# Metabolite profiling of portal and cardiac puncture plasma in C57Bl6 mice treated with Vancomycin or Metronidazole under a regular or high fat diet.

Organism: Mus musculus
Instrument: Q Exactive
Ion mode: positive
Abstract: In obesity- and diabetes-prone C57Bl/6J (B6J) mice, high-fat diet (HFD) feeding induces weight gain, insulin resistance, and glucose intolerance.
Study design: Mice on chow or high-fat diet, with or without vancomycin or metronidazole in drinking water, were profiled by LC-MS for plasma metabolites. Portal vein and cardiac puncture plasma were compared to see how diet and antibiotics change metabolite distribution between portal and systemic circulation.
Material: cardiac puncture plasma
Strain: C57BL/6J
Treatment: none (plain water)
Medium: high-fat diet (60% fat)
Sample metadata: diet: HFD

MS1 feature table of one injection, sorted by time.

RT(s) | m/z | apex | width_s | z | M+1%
121 | 283.048 | 2.9e5 | 7 | - | -
121 | 276.128 | 1.9e5 | 8 | - | -
121 | 133.085 | 1.8e5 | 12 | - | -
121 | 495.060 | 1.7e5 | 6 | - | -
121 | 717.054 | 6.5e5 | 7 | - | -
122 | 232.153 | 1.0e6 | 8 | 1 | 14
122 | 184.984 | 2.8e5 | 11 | - | -
122 | 74.096 | 2.2e6 | 11 | 1 | 5
122 | 350.251 | 1.7e5 | 16 | - | -
123 | 369.349 | 1.5e6 | 15 | 1 | 32
123 | 460.266 | 2.7e5 | 9 | - | -
123 | 102.127 | 4.6e5 | 12 | 1 | 8
123 | 85.039 | 2.2e5 | 15 | - | -
124 | 130.060 | 4.4e5 | 19 | - | -
125 | 690.612 | 2.0e5 | 12 | 1 | 55
131 | 250.986 | 3.3e5 | 17 | - | -
132 | 144.981 | 4.5e5 | 1 | - | -
132 | 624.441 | 2.3e5 | 6 | - | -
134 | 269.173 | 2.9e5 | 11 | 1 | 24
135 | 206.101 | 2.5e5 | 19 | - | -
135 | 271.152 | 1.9e6 | 6 | - | -
135 | 289.162 | 4.2e5 | 9 | - | -
135 | 253.141 | 2.8e5 | 9 | 1 | 15
135 | 300.178 | 2.1e5 | 8 | - | -
135 | 144.981 | 4.2e5 | 2 | - | -
135 | 146.979 | 2.4e5 | 2 | - | -
136 | 333.188 | 3.1e5 | 6 | - | -
136 | 371.121 | 2.9e5 | 5 | - | -
136 | 272.155 | 2.6e5 | 6 | - | -
136 | 306.189 | 2.0e5 | 10 | - | -
137 | 372.124 | 1.3e6 | 6 | 1 | 16
137 | 313.160 | 1.7e6 | 4 | 1 | 15
137 | 336.235 | 9.7e5 | 4 | - | -
137 | 389.151 | 2.0e5 | 5 | - | -
137 | 149.059 | 4.2e5 | 6 | - | -
137 | 253.118 | 3.9e5 | 5 | 1 | 19
137 | 226.106 | 2.7e5 | 5 | - | -
137 | 163.074 | 2.6e5 | 5 | - | -
137 | 204.094 | 2.4e5 | 4 | - | -
138 | 220.116 | 1.8e6 | 11 | 1 | 10
138 | 241.142 | 2.6e6 | 3 | 1 | 16
138 | 203.090 | 2.4e6 | 5 | - | -
138 | 173.080 | 1.9e6 | 2 | 1 | 11
138 | 277.162 | 1.5e6 | 2 | 1 | 16
138 | 155.069 | 1.4e6 | 2 | 1 | 9
138 | 234.132 | 1.2e6 | 3 | 1 | 10
138 | 137.059 | 1.0e6 | 2 | 1 | 8
138 | 315.131 | 1.0e6 | 3 | 1 | 19
138 | 159.064 | 9.2e5 | 2 | - | -
138 | 188.099 | 8.3e5 | 3 | - | -
138 | 141.054 | 4.6e5 | 2 | - | -
138 | 366.318 | 4.5e5 | 2 | - | -
138 | 373.137 | 4.3e5 | 2 | - | -
138 | 380.334 | 4.0e5 | 3 | 1 | 29
138 | 299.144 | 3.8e5 | 2 | - | -
138 | 105.090 | 3.7e5 | 3 | - | -
138 | 181.085 | 2.6e5 | 5 | - | -
138 | 205.106 | 2.3e5 | 4 | - | -
138 | 127.075 | 2.3e5 | 3 | - | -
138 | 322.220 | 2.3e5 | 2 | - | -
138 | 344.093 | 2.2e5 | 2 | - | -
138 | 458.344 | 1.7e5 | 2 | - | -
139 | 141.090 | 1.2e6 | 6 | 1 | 8
139 | 248.147 | 1.2e6 | 7 | 1 | 12
139 | 225.111 | 7.6e5 | 3 | 1 | 17
139 | 256.225 | 7.5e5 | 2 | 1 | 23
139 | 113.059 | 3.6e5 | 3 | - | -
139 | 510.433 | 3.4e5 | 2 | 1 | 27
139 | 568.474 | 3.3e5 | 2 | - | -
139 | 150.090 | 3.2e5 | 2 | - | -
139 | 352.303 | 3.1e5 | 2 | - | -
139 | 209.116 | 3.0e5 | 7 | - | -
139 | 258.204 | 3.0e5 | 2 | - | -
139 | 250.176 | 2.9e5 | 2 | - | -
139 | 328.318 | 2.8e5 | 2 | - | -
139 | 391.147 | 2.8e5 | 3 | - | -
139 | 154.085 | 2.6e5 | 3 | - | -
139 | 489.206 | 2.5e5 | 2 | - | -
139 | 121.064 | 2.5e5 | 5 | - | -
139 | 338.287 | 2.4e5 | 2 | - | -
139 | 172.169 | 2.2e5 | 2 | - | -
139 | 626.514 | 2.0e5 | 2 | - | -
139 | 201.231 | 1.7e5 | 36 | - | -
139 | 386.140 | 1.7e5 | 2 | - | -
139 | 211.168 | 1.6e6 | 2 | 1 | 18
139 | 173.116 | 1.3e6 | 3 | 1 | 11
139 | 155.106 | 9.1e5 | 3 | 1 | 11
139 | 261.131 | 5.6e5 | 3 | 1 | 11
139 | 137.095 | 4.2e5 | 3 | - | -
139 | 87.080 | 3.9e5 | 3 | - | -
139 | 81.069 | 2.9e5 | 3 | - | -
139 | 190.143 | 2.7e5 | 2 | - | -
139 | 363.152 | 2.2e5 | 2 | - | -
139 | 360.161 | 2.2e5 | 2 | - | -
139 | 466.407 | 2.1e5 | 2 | - | -
139 | 204.076 | 2.0e5 | 2 | - | -
139 | 105.069 | 1.8e5 | 5 | - | -
139 | 109.101 | 1.8e5 | 2 | - | -
139 | 116.106 | 1.7e5 | 2 | - | -
139 | 193.158 | 1.2e6 | 2 | 1 | 14
139 | 559.170 | 9.6e5 | 2 | 1 | 25
139 | 273.251 | 7.8e5 | 2 | 1 | 18
139 | 166.085 | 7.0e5 | 2 | 1 | 12
139 | 175.147 | 6.0e5 | 2 | 1 | 19
139 | 377.168 | 5.9e5 | 3 | 1 | 27
139 | 197.153 | 5.1e5 | 2 | - | -
139 | 540.231 | 4.9e5 | 2 | 1 | 27
139 | 265.080 | 4.3e5 | 2 | - | -
139 | 95.085 | 4.1e5 | 4 | - | -
139 | 179.142 | 3.5e5 | 2 | - | -
139 | 345.142 | 3.5e5 | 2 | - | -
139 | 326.303 | 3.1e5 | 2 | - | -
139 | 278.158 | 2.5e5 | 3 | - | -
139 | 272.073 | 2.2e5 | 2 | - | -
139 | 343.163 | 1.9e5 | 2 | - | -
139 | 496.417 | 1.9e5 | 3 | - | -
139 | 582.490 | 1.7e5 | 2 | - | -
139 | 303.178 | 1.7e5 | 3 | - | -
139 | 377.131 | 1.7e5 | 4 | - | -
139 | 640.530 | 1.6e5 | 2 | - | -
139 | 153.090 | 1.3e6 | 3 | 1 | 11
139 | 285.129 | 1.3e6 | 3 | 1 | 11
139 | 224.184 | 6.8e5 | 3 | 1 | 12
139 | 131.106 | 4.3e5 | 2 | - | -
139 | 300.287 | 3.5e5 | 2 | - | -
139 | 152.070 | 3.1e5 | 5 | - | -
139 | 217.161 | 2.8e5 | 6 | - | -
139 | 358.109 | 2.6e5 | 2 | - | -
139 | 279.230 | 2.2e5 | 2 | - | -
139 | 161.132 | 2.0e5 | 2 | - | -
139 | 115.075 | 1.8e5 | 3 | - | -
140 | 246.058 | 1.1e6 | 2 | 1 | 10
140 | 452.391 | 5.3e5 | 2 | 1 | 22
140 | 346.145 | 4.5e5 | 2 | - | -
140 | 191.127 | 2.6e5 | 3 | - | -
140 | 253.103 | 2.3e5 | 3 | - | -
140 | 128.045 | 4.3e5 | 3 | - | -
140 | 279.091 | 3.9e5 | 2 | 1 | 25
140 | 73.064 | 2.6e5 | 3 | - | -
140 | 554.458 | 2.3e5 | 3 | 1 | 40
140 | 612.499 | 2.0e5 | 3 | 1 | 39
140 | 149.095 | 1.9e5 | 8 | - | -
140 | 195.101 | 1.8e6 | 6 | 1 | 14
140 | 177.090 | 1.4e6 | 6 | 1 | 13
140 | 343.185 | 1.1e6 | 2 | 1 | 16
140 | 276.178 | 1.0e6 | 5 | 1 | 13
140 | 253.052 | 6.8e5 | 3 | - | -
140 | 212.163 | 6.6e5 | 2 | - | -
140 | 200.163 | 6.1e5 | 2 | 1 | 14
140 | 438.376 | 3.9e5 | 4 | - | -
140 | 189.063 | 3.7e5 | 3 | - | -
140 | 182.019 | 2.9e5 | 3 | - | -
140 | 224.090 | 2.4e5 | 3 | - | -
140 | 232.068 | 9.2e5 | 3 | - | -
140 | 308.204 | 7.9e5 | 5 | 1 | 17
140 | 230.174 | 6.6e5 | 2 | 1 | 15
140 | 210.111 | 1.8e5 | 5 | - | -
141 | 370.059 | 4.5e5 | 2 | - | -
141 | 145.060 | 4.1e5 | 3 | - | -
141 | 276.128 | 2.5e5 | 4 | - | -
141 | 378.199 | 1.7e5 | 3 | - | -
141 | 139.075 | 7.9e5 | 3 | 1 | 9
141 | 424.360 | 5.8e5 | 4 | 1 | 26
141 | 244.225 | 4.4e5 | 2 | - | -
141 | 159.101 | 2.4e5 | 4 | - | -
141 | 186.148 | 3.6e5 | 7 | - | -
141 | 249.031 | 2.5e5 | 2 | - | -
141 | 325.037 | 1.7e5 | 4 | - | -
142 | 342.064 | 1.3e6 | 4 | 1 | 14
142 | 410.344 | 8.1e5 | 5 | - | -
142 | 198.148 | 4.0e5 | 5 | 1 | 15
142 | 191.106 | 3.5e5 | 4 | 1 | 17
142 | 128.045 | 6.6e5 | 6 | - | -
142 | 216.158 | 5.6e5 | 5 | - | -
142 | 149.026 | 3.4e5 | 7 | - | -
142 | 102.091 | 2.3e5 | 5 | - | -
142 | 169.132 | 1.7e5 | 3 | - | -
143 | 274.076 | 2.6e6 | 6 | 1 | 8
143 | 411.348 | 1.8e5 | 5 | - | -
143 | 242.210 | 6.0e5 | 6 | - | -
143 | 396.329 | 4.3e5 | 6 | - | -
143 | 242.173 | 2.9e5 | 3 | 1 | 19
143 | 173.070 | 2.8e5 | 3 | - | -
143 | 362.140 | 2.3e5 | 9 | - | -
143 | 252.158 | 1.9e5 | 13 | - | -
143 | 203.076 | 1.0e6 | 7 | - | -
143 | 302.230 | 3.0e5 | 6 | 1 | 22
143 | 171.050 | 2.7e5 | 8 | - | -
143 | 212.090 | 3.0e5 | 8 | - | -
143 | 395.223 | 2.2e5 | 5 | - | -
144 | 361.136 | 9.7e5 | 11 | - | -
144 | 394.219 | 9.8e5 | 5 | - | -
145 | 169.060 | 2.7e5 | 6 | - | -
145 | 194.080 | 1.7e5 | 6 | - | -
145 | 172.132 | 8.8e5 | 7 | 1 | 12
145 | 171.148 | 6.3e5 | 181 | - | -
145 | 286.210 | 2.7e5 | 21 | - | -
146 | 219.021 | 5.7e5 | 4 | 1 | 11
146 | 288.214 | 4.9e5 | 5 | - | -
146 | 202.143 | 3.4e5 | 11 | - | -
146 | 382.313 | 2.4e5 | 8 | - | -
146 | 190.085 | 5.3e5 | 6 | 1 | 14
146 | 184.132 | 3.4e5 | 8 | - | -
147 | 137.070 | 2.3e5 | 5 | - | -
147 | 269.184 | 3.2e5 | 22 | - | -
147 | 370.352 | 2.4e5 | 33 | 1 | 14
149 | 682.121 | 2.1e5 | 7 | - | -
149 | 683.127 | 1.9e5 | 7 | - | -
149 | 173.164 | 1.6e5 | 5 | - | -
149 | 274.199 | 4.8e5 | 8 | 1 | 15
149 | 347.157 | 1.8e5 | 13 | 1 | 30
150 | 272.184 | 3.9e5 | 13 | - | -
150 | 132.101 | 2.1e6 | 17 | - | -
150 | 86.096 | 3.8e5 | 18 | - | -
150 | 216.194 | 1.3e6 | 6 | 1 | 12
151 | 157.035 | 2.2e5 | 13 | - | -
151 | 463.853 | 2.0e5 | 12 | - | -
151 | 188.127 | 4.0e5 | 11 | 1 | 15
152 | 170.117 | 8.7e5 | 11 | 1 | 9
152 | 332.252 | 3.7e5 | 17 | - | -
152 | 200.091 | 2.3e5 | 20 | - | -
152 | 390.135 | 1.9e5 | 14 | - | -
152 | 260.111 | 1.8e5 | 18 | - | -
152 | 461.855 | 2.0e5 | 12 | - | -
152 | 114.029 | 4.2e5 | 14 | - | -
153 | 372.125 | 4.9e5 | 14 | - | -
153 | 260.053 | 3.0e5 | 7 | - | -
153 | 251.183 | 5.2e5 | 14 | 1 | 14
154 | 336.050 | 2.8e5 | 54 | - | -
155 | 363.214 | 5.8e5 | 9 | - | -
155 | 177.090 | 6.6e5 | 8 | - | -
155 | 171.075 | 2.7e5 | 15 | - | -
156 | 156.101 | 9.5e5 | 17 | - | -
156 | 223.025 | 6.2e5 | 22 | - | -
156 | 295.046 | 2.7e5 | 20 | - | -
156 | 151.005 | 8.0e5 | 22 | - | -
157 | 128.106 | 2.5e5 | 20 | - | -
157 | 299.146 | 2.2e5 | 18 | 1 | 21
157 | 247.053 | 9.2e5 | 9 | - | -
157 | 349.234 | 4.5e5 | 11 | 1 | 25
157 | 250.986 | 3.6e5 | 56 | - | -
157 | 288.079 | 2.1e5 | 8 | 1 | 19
157 | 319.126 | 1.7e5 | 27 | - | -
157 | 334.073 | 1.6e5 | 7 | 1 | 16
159 | 135.080 | 2.1e5 | 18 | - | -
160 | 193.142 | 7.1e5 | 15 | - | -
160 | 200.127 | 3.5e5 | 15 | - | -
160 | 179.127 | 2.9e5 | 15 | - | -
161 | 784.658 | 2.6e5 | 12 | 1 | 49
161 | 228.158 | 1.8e5 | 14 | - | -
161 | 221.091 | 5.7e5 | 15 | - | -
161 | 264.132 | 2.1e5 | 15 | - | -
162 | 342.042 | 1.9e5 | 54 | - | -
164 | 194.080 | 1.5e6 | 13 | - | -
164 | 135.101 | 3.4e5 | 73 | - | -
164 | 174.050 | 1.5e6 | 2 | - | -
165 | 454.371 | 3.0e5 | 16 | - | -
165 | 220.078 | 2.2e5 | 15 | - | -
165 | 440.355 | 2.7e5 | 17 | - | -
165 | 260.076 | 2.5e5 | 15 | - | -
166 | 236.101 | 2.6e5 | 15 | - | -
166 | 195.083 | 1.8e5 | 12 | - | -
166 | 219.075 | 2.0e6 | 15 | - | -
166 | 174.111 | 4.8e5 | 14 | - | -
167 | 234.086 | 1.1e6 | 17 | - | -
167 | 259.187 | 3.2e5 | 11 | - | -
167 | 244.062 | 1.6e5 | 52 | - | -
167 | 74.060 | 4.1e5 | 11 | - | -
167 | 273.096 | 3.0e5 | 15 | - | -
168 | 232.117 | 2.0e5 | 30 | 1 | 15
169 | 186.111 | 2.2e5 | 14 | - | -
170 | 248.109 | 3.6e5 | 14 | - | -
170 | 233.090 | 2.8e5 | 14 | 1 | 11
170 | 201.101 | 1.7e5 | 14 | - | -
171 | 263.104 | 4.7e5 | 16 | - | -
171 | 243.096 | 4.4e5 | 20 | - | -
171 | 161.080 | 2.2e5 | 16 | - | -
172 | 237.168 | 2.3e5 | 18 | - | -
172 | 700.566 | 4.0e5 | 17 | 1 | 50
172 | 247.106 | 2.4e6 | 14 | - | -
172 | 294.138 | 6.8e5 | 18 | - | -
172 | 249.081 | 6.0e5 | 17 | - | -
172 | 338.047 | 5.2e5 | 54 | - | -
172 | 131.044 | 1.9e5 | 18 | - | -
174 | 713.060 | 5.4e5 | 54 | - | -
174 | 711.063 | 4.4e5 | 55 | - | -
174 | 266.057 | 3.7e5 | 16 | - | -
174 | 160.096 | 2.3e5 | 16 | - | -
174 | 444.054 | 2.9e5 | 55 | - | -
174 | 165.111 | 2.6e5 | 15 | - | -
175 | 285.045 | 1.8e5 | 53 | - | -
175 | 181.052 | 3.0e5 | 18 | - | -
176 | 137.070 | 3.3e5 | 10 | 1 | 11
176 | 158.080 | 2.1e5 | 12 | - | -
176 | 340.044 | 4.2e5 | 56 | - | -
177 | 114.037 | 4.5e5 | 4 | - | -
178 | 717.054 | 2.7e5 | 53 | - | -
178 | 106.064 | 1.8e5 | 13 | - | -
178 | 446.051 | 3.3e5 | 55 | - | -
178 | 337.173 | 2.4e5 | 20 | 1 | 24
178 | 501.051 | 1.7e5 | 53 | - | -
179 | 114.037 | 5.4e5 | 3 | - | -
179 | 117.054 | 5.1e5 | 20 | - | -
179 | 246.078 | 4.0e5 | 21 | - | -
180 | 448.048 | 2.2e5 | 53 | - | -
181 | 179.127 | 3.1e5 | 18 | - | -
182 | 99.043 | 2.8e5 | 21 | - | -
182 | 81.033 | 2.8e5 | 20 | - | -
183 | 715.057 | 4.3e5 | 55 | - | -
183 | 497.057 | 1.7e5 | 53 | - | -
183 | 709.066 | 2.6e5 | 53 | - | -
184 | 76.272 | 3.6e5 | 13 | - | -
184 | 76.271 | 2.2e5 | 1 | - | -
184 | 91.021 | 1.6e5 | 11 | - | -
184 | 499.054 | 2.1e5 | 54 | - | -
184 | 177.042 | 1.6e5 | 51 | - | -
184 | 156.065 | 1.7e5 | 17 | - | -
185 | 97.039 | 3.2e5 | 13 | - | -
185 | 88.039 | 2.4e5 | 18 | - | -
185 | 114.037 | 6.1e5 | 4 | - | -
185 | 76.271 | 2.3e5 | 1 | - | -
185 | 76.272 | 3.6e5 | 3 | - | -
186 | 194.101 | 1.4e6 | 18 | - | -
186 | 115.038 | 1.8e5 | 20 | - | -
186 | 347.121 | 1.9e6 | 18 | - | -
186 | 74.096 | 6.2e5 | 20 | - | -
186 | 203.076 | 4.9e5 | 17 | - | -
186 | 171.050 | 2.5e5 | 17 | - | -
186 | 160.132 | 1.8e5 | 17 | - | -
187 | 133.049 | 3.2e5 | 21 | - | -
187 | 86.096 | 2.8e5 | 10 | - | -
187 | 128.045 | 4.1e5 | 17 | - | -
187 | 154.060 | 1.7e5 | 21 | - | -
187 | 348.124 | 3.5e5 | 18 | - | -
188 | 76.271 | 2.4e5 | 2 | - | -
188 | 212.163 | 8.8e5 | 18 | - | -
188 | 111.055 | 1.3e6 | 6 | 1 | 6
188 | 251.101 | 6.8e5 | 13 | - | -
188 | 114.037 | 5.7e5 | 7 | - | -
189 | 76.271 | 4.0e5 | 12 | - | -
189 | 208.096 | 2.0e5 | 13 | 1 | 17
189 | 156.039 | 2.6e5 | 17 | - | -
190 | 270.187 | 1.9e5 | 18 | - | -
190 | 86.096 | 2.7e5 | 3 | - | -
190 | 143.044 | 1.7e5 | 16 | - | -
190 | 76.271 | 2.4e5 | 2 | - | -
192 | 194.047 | 2.0e5 | 11 | - | -
192 | 286.210 | 2.3e6 | 20 | 1 | 15
192 | 86.096 | 3.2e5 | 7 | - | -
194 | 269.184 | 1.2e6 | 19 | - | -
194 | 708.445 | 3.6e5 | 11 | 1 | 38
194 | 76.384 | 1.8e5 | 19 | - | -
194 | 76.272 | 5.0e5 | 11 | - | -
194 | 668.453 | 3.2e5 | 27 | 1 | 44
194 | 498.397 | 2.5e5 | 22 | - | -
194 | 131.117 | 5.6e5 | 19 | - | -
195 | 331.268 | 2.4e5 | 17 | - | -
195 | 291.168 | 1.5e6 | 15 | 1 | 17
195 | 731.521 | 3.4e5 | 13 | - | -
195 | 146.080 | 3.2e5 | 14 | - | -
198 | 74.351 | 3.0e5 | 2 | - | -
198 | 223.152 | 4.8e5 | 20 | - | -
199 | 74.350 | 3.7e5 | 3 | - | -
199 | 74.350 | 2.4e5 | 1 | - | -
199 | 484.381 | 2.1e5 | 22 | 1 | 34
199 | 630.171 | 1.8e5 | 10 | - | -
200 | 632.166 | 2.6e6 | 12 | 1 | 43
200 | 144.981 | 5.2e5 | 6 | - | -
200 | 146.979 | 3.4e5 | 4 | - | -
201 | 619.158 | 3.2e5 | 9 | - | -
201 | 614.176 | 1.2e6 | 10 | - | -
201 | 657.198 | 5.9e5 | 9 | 1 | 44
201 | 656.125 | 2.0e5 | 10 | - | -
201 | 74.463 | 1.6e5 | 4 | - | -
201 | 668.181 | 2.8e5 | 10 | - | -
202 | 665.164 | 4.5e5 | 8 | 1 | 39
202 | 654.126 | 4.1e5 | 9 | - | -
202 | 125.089 | 2.8e5 | 12 | - | -
202 | 649.168 | 2.7e5 | 8 | - | -
202 | 702.129 | 2.0e5 | 9 | - | -
202 | 619.180 | 1.8e5 | 9 | - | -
202 | 74.351 | 5.0e5 | 5 | - | -
202 | 648.160 | 2.7e5 | 9 | - | -
203 | 652.148 | 2.1e6 | 10 | 1 | 37
203 | 668.142 | 1.8e6 | 13 | 1 | 31
203 | 685.168 | 1.0e6 | 16 | 1 | 43
203 | 667.179 | 7.9e5 | 11 | - | -
203 | 684.137 | 6.8e5 | 8 | 1 | 43
203 | 700.131 | 6.6e5 | 8 | 1 | 46
203 | 611.245 | 4.7e5 | 9 | 1 | 37
203 | 615.179 | 4.0e5 | 9 | - | -
203 | 651.138 | 3.6e5 | 15 | - | -
203 | 678.169 | 2.0e5 | 9 | - | -
203 | 655.128 | 1.8e5 | 10 | - | -
203 | 716.125 | 1.7e5 | 9 | 1 | 65
203 | 627.240 | 1.7e5 | 9 | 1 | 50
203 | 74.463 | 1.7e5 | 6 | - | -
204 | 131.533 | 2.4e5 | 1 | - | -
204 | 111.019 | 2.0e5 | 1 | - | -
205 | 199.143 | 1.0e6 | 15 | - | -
